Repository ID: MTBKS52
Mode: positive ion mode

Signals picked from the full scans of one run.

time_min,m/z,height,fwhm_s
7.60,167.140,5.0e1,5
7.60,313.243,4.8e1,3
7.60,1044.616,3.7e1,4
7.60,490.355,2.8e1,5
7.60,696.377,2.5e1,4
7.60,597.300,2.3e1,6
7.60,214.154,2.1e1,5
7.60,726.390,1.6e1,3
7.60,1102.537,1.5e1,6
7.60,661.499,1.5e1,4
7.60,727.380,1.4e1,4
7.61,362.288,6.1e1,3
7.61,625.459,5.3e1,5
7.61,607.447,4.7e1,5
7.61,699.430,3.3e1,3
7.61,710.391,3.1e1,4
7.61,608.463,2.2e1,3
7.61,253.083,1.8e1,5
7.61,1015.664,1.8e1,5
7.62,135.117,5.7e1,5
7.62,171.102,3.9e1,6
7.62,481.306,2.5e1,3
7.62,779.298,2.1e1,6
7.62,301.251,2.0e1,4
7.62,125.094,1.8e1,5
7.63,147.113,2.8e1,8
7.63,130.008,1.7e1,6
7.64,389.160,4.4e1,7
7.64,130.966,4.3e1,3
7.64,211.135,1.3e1,5
7.64,171.994,1.2e1,7
7.65,186.958,3.6e1,4
7.65,100.506,1.3e1,8
7.66,186.950,2.0e1,4
7.68,598.317,5.9e1,2
7.69,599.312,4.6e1,4
7.69,267.108,4.7e1,6
7.69,454.277,4.6e1,3
7.69,107.087,1.6e1,6
7.69,762.290,1.3e1,4
